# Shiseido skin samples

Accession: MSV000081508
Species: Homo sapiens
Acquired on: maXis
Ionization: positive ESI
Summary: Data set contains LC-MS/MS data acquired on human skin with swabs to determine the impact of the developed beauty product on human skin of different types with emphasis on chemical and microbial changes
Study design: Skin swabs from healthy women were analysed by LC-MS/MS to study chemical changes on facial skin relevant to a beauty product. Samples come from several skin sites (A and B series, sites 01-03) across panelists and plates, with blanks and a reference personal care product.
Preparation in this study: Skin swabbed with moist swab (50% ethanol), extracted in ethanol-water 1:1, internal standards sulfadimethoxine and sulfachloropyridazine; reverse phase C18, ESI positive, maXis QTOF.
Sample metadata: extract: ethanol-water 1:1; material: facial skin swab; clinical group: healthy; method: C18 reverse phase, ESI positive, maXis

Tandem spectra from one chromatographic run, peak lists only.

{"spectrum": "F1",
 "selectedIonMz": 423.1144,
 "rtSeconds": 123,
 "ions": [[123.042, 218], [139.040, 484], [140.039, 70], [163.032, 88], [165.055, 123], [291.086, 999], [292.105, 122], [319.133, 71], [384.918, 90], [406.860, 77]]}

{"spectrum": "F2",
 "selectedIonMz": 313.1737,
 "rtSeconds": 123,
 "ions": [[89.056, 810], [101.057, 432], [102.053, 509], [133.086, 689], [145.086, 999], [184.117, 344], [191.032, 301], [199.059, 393], [208.898, 422], [308.775, 427]]}

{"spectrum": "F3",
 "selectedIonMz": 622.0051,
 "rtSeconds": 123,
 "ions": [[228.918, 410], [234.055, 439], [267.939, 520], [333.953, 614], [351.964, 390], [355.079, 422], [393.991, 447], [479.023, 410], [540.003, 999], [600.116, 418]]}

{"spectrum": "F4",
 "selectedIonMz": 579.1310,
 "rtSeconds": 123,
 "ions": [[123.049, 266], [217.049, 257], [227.083, 255], [277.871, 253], [289.076, 999], [291.082, 371], [299.059, 469], [301.074, 382], [427.111, 585], [434.109, 262]]}

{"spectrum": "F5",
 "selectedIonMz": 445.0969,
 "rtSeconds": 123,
 "ions": [[163.025, 763], [169.031, 545], [173.023, 754], [175.079, 754], [265.139, 554], [299.850, 599], [329.103, 999], [356.807, 754], [399.132, 889], [443.268, 590]]}

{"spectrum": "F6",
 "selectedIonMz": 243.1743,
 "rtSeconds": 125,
 "ions": [[102.089, 999], [123.115, 744], [124.044, 311], [168.997, 430], [182.150, 311], [192.039, 342], [206.197, 319], [206.983, 311], [211.044, 358], [215.028, 330]]}

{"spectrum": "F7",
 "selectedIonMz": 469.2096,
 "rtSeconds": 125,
 "ions": [[116.035, 213], [139.037, 321], [213.025, 363], [254.968, 426], [360.002, 306], [394.839, 270], [409.888, 384], [419.145, 219], [431.346, 246], [467.190, 999]]}

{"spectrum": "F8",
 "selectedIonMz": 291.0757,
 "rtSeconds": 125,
 "ions": [[123.042, 232], [124.045, 45], [139.038, 999], [140.042, 67], [147.044, 78], [161.058, 80], [165.054, 309], [207.064, 271], [208.076, 41], [273.077, 52]]}

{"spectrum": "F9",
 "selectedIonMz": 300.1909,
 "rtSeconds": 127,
 "ions": [[89.059, 44], [133.086, 147], [177.109, 94], [239.145, 35], [283.175, 999], [284.176, 131]]}

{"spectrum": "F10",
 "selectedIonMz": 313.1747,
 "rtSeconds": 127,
 "ions": [[127.023, 427], [133.082, 977], [163.089, 392], [169.048, 361], [201.065, 396], [225.120, 365], [239.173, 409], [258.895, 999], [294.921, 652], [302.962, 374]]}

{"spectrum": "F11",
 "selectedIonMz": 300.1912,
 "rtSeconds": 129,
 "ions": [[89.059, 125], [133.085, 141], [177.113, 129], [195.123, 23], [239.147, 35], [283.175, 999], [284.178, 129]]}

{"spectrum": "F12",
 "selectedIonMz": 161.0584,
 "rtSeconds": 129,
 "ions": [[84.959, 357], [113.962, 155], [119.001, 155], [125.984, 539], [139.051, 426], [143.070, 87], [143.995, 999], [145.021, 122], [148.059, 602], [149.008, 167]]}
